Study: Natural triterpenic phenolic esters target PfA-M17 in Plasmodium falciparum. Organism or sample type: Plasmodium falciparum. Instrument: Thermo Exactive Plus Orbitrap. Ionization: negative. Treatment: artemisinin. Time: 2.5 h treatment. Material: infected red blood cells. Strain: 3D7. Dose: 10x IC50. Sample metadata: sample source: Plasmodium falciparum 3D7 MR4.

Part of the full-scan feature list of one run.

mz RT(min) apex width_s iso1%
349.226 19.72 2.5e6 4 -
339.228 19.72 2.3e6 7 21
311.206 19.72 9.9e5 6 -
321.195 19.72 7.6e5 5 -
577.494 19.72 7.5e5 3 -
345.231 19.72 5.9e5 3 -
328.248 19.72 1.6e6 6 22
351.223 19.72 7.6e5 4 -
342.210 19.72 6.7e5 4 -
311.234 19.73 3.7e6 5 18
412.270 19.73 1.6e6 9 22
285.218 19.73 1.6e6 19 17
313.249 19.73 1.3e6 6 -
480.344 19.73 1.0e6 10 32
375.249 19.73 9.2e5 10 -
286.166 19.73 6.7e5 6 -
329.208 19.73 5.9e5 6 -
265.181 19.73 5.5e5 4 -
314.233 19.74 2.3e6 6 16
421.271 19.74 1.5e6 6 25
398.254 19.74 9.8e5 14 -
338.270 19.74 6.0e5 5 -
438.286 19.74 5.7e5 10 -
290.189 19.74 5.4e5 4 -
371.254 19.76 2.6e6 25 -
608.537 19.76 1.9e6 5 41
663.506 19.76 7.5e5 4 -
250.181 19.76 6.3e5 6 -
281.223 19.77 4.8e6 5 18
317.200 19.77 3.8e6 5 18
373.234 19.77 1.6e6 6 18
342.264 19.77 1.2e6 7 -
327.229 19.78 1.3e6 7 18
401.257 19.78 1.0e6 7 25
508.375 19.78 8.5e5 5 32
385.271 19.79 5.3e6 7 23
365.280 19.79 1.1e6 6 24
324.254 19.79 6.9e5 16 -
350.233 19.80 3.3e6 10 24
279.244 19.80 6.5e5 4 -
313.213 19.81 2.1e6 9 15
345.239 19.82 2.6e6 6 18
336.195 19.82 8.6e5 8 -
375.241 19.82 7.9e5 13 -
451.354 19.82 7.5e5 6 -
440.337 19.82 6.6e5 4 -
919.229 19.82 5.5e5 6 -
272.223 19.83 4.8e6 5 17
337.250 19.83 4.5e6 6 20
341.197 19.83 2.5e6 5 20
283.191 19.83 2.1e6 5 19
410.327 19.83 1.3e6 4 24
306.184 19.83 1.3e6 5 -
292.205 19.83 1.3e6 4 -
459.111 19.83 1.2e6 6 58
407.268 19.83 6.9e5 4 -
430.353 19.83 5.6e5 3 -
256.228 19.84 2.5e6 6 16
492.369 19.84 2.4e6 3 32
422.291 19.85 1.8e6 5 24
369.312 19.85 1.3e6 8 -
661.552 19.85 1.1e6 5 42
561.390 19.85 1.1e6 4 33
369.275 19.86 4.6e6 16 22
265.192 19.86 4.0e6 6 16
405.252 19.86 2.1e6 6 19
308.223 19.86 1.4e6 6 23
458.348 19.86 6.9e5 5 -
257.166 19.86 2.7e6 5 14
325.202 19.86 8.6e5 6 -
523.411 19.86 5.7e5 11 -
295.239 19.87 1.6e6 9 16
383.328 19.87 1.3e6 5 28
439.281 19.87 7.8e5 24 -
396.275 19.88 4.9e6 8 23
313.249 19.88 2.9e6 6 18
365.244 19.88 2.9e6 10 24
388.270 19.88 1.5e6 6 19
379.260 19.88 1.2e6 26 22
427.317 19.89 2.6e6 9 -
372.231 19.89 5.7e5 9 -
386.291 19.90 2.4e6 4 22
578.417 19.90 7.8e5 6 40
487.411 19.90 5.5e5 4 -
525.390 19.91 1.0e6 5 -
512.406 19.91 6.5e5 7 -
336.200 19.92 5.3e6 5 12
483.380 19.92 4.3e6 4 29
252.197 19.92 3.4e6 9 16
335.204 19.92 2.7e6 5 -
385.307 19.92 2.0e6 8 24
501.391 19.92 1.8e6 4 25
567.437 19.92 1.6e6 5 26
499.375 19.92 1.5e6 4 25
609.520 19.92 1.1e6 4 38
600.459 19.92 1.0e6 4 33
549.391 19.92 8.5e5 3 -
598.480 19.92 8.4e5 4 31
511.375 19.92 7.2e5 10 -
477.354 19.92 7.0e5 5 -
352.249 19.93 5.6e6 12 21
513.390 19.93 3.2e6 5 30
515.406 19.93 2.9e6 4 34
291.197 19.93 2.5e6 4 14
320.223 19.93 2.1e6 6 20
526.422 19.93 1.5e6 4 29
530.417 19.93 1.4e6 4 33
459.344 19.93 1.1e6 5 24
318.207 19.93 1.1e6 6 -
403.273 19.93 9.9e5 7 -
389.302 19.93 9.5e5 5 -
570.448 19.93 9.4e5 4 32
568.432 19.93 8.8e5 7 -
529.385 19.93 8.2e5 6 -
586.480 19.93 7.4e5 4 -
385.226 19.93 6.2e5 4 -
510.391 19.93 6.0e5 7 -
428.320 19.93 5.5e5 11 -
403.260 19.94 4.9e6 5 29
514.422 19.94 3.6e6 4 32
392.244 19.94 2.1e6 4 20
378.228 19.94 1.7e6 6 23
584.464 19.94 1.4e6 7 35
574.422 19.94 1.3e6 3 42
332.223 19.94 1.1e6 6 -
413.338 19.94 1.0e6 7 24
563.406 19.94 8.3e5 5 -
596.464 19.94 7.4e5 7 -
497.396 19.94 5.7e5 9 -
331.216 19.94 5.5e5 9 -
634.479 19.95 2.0e6 6 34
554.416 19.95 1.4e6 4 35
598.443 19.95 9.3e5 6 43
364.249 19.95 6.9e5 21 -
343.239 19.95 6.5e5 4 -
553.422 19.95 5.6e5 8 -
503.406 19.96 1.4e6 4 27
265.157 19.96 1.3e6 4 -
359.210 19.96 1.0e6 5 -
652.490 19.96 7.3e5 6 34
321.213 19.96 6.9e5 6 -
626.453 19.96 6.2e5 3 -
617.453 19.96 5.6e5 7 -
565.422 19.97 4.0e6 8 34
319.215 19.97 2.3e6 6 -
606.448 19.97 1.7e6 4 36
399.250 19.97 1.6e6 5 22
566.453 19.97 1.5e6 4 34
650.474 19.97 1.2e6 7 38
622.479 19.97 7.2e5 7 -
620.500 19.97 5.7e5 4 -
283.238 19.98 2.8e6 6 19
528.401 19.98 2.1e6 5 31
388.232 19.98 1.8e6 5 -
484.375 19.98 1.2e6 6 30
344.225 19.98 8.2e5 5 -
346.202 19.98 7.0e5 6 -
323.234 19.99 5.0e6 5 19
279.208 19.99 4.1e6 9 19
580.432 19.99 3.4e6 4 35
272.223 19.99 3.3e6 6 17
408.275 19.99 2.2e6 5 26
636.495 19.99 1.6e6 4 36
555.437 19.99 7.9e5 4 -
387.236 19.99 7.8e5 5 -
583.433 19.99 7.2e5 7 -
321.218 19.99 5.5e5 30 -
564.438 19.99 5.4e5 8 -
262.181 20.00 1.9e6 8 17
494.396 20.00 1.8e6 9 30
333.195 20.00 1.7e6 6 -
282.199 20.00 6.5e5 5 -
441.297 20.00 2.0e6 12 25
527.433 20.00 1.9e6 4 34
471.380 20.00 1.2e6 10 27
524.370 20.00 5.9e5 6 -
299.189 20.01 2.3e6 6 20
289.213 20.01 8.5e5 6 -
274.202 20.01 6.8e5 7 -
332.186 20.01 6.4e5 5 -
293.176 20.01 6.1e5 5 -
256.192 20.02 3.6e6 7 15
425.338 20.02 2.8e6 6 27
919.229 20.02 1.5e6 6 53
356.280 20.02 1.4e6 6 21
490.365 20.02 1.1e6 5 32
451.281 20.02 6.6e5 38 -
635.548 20.02 6.3e5 3 -
548.443 20.03 1.2e6 4 34
391.260 20.03 6.7e5 22 -
426.298 20.03 5.3e5 14 -
459.111 20.04 1.2e6 6 41
451.354 20.04 1.1e6 8 26
604.469 20.04 1.1e6 4 42
263.165 20.04 9.7e5 6 -
441.369 20.04 8.8e5 6 -
326.248 20.04 6.9e5 4 -
411.359 20.05 2.8e6 5 26
496.412 20.05 2.2e6 4 26
358.271 20.05 1.3e6 6 -
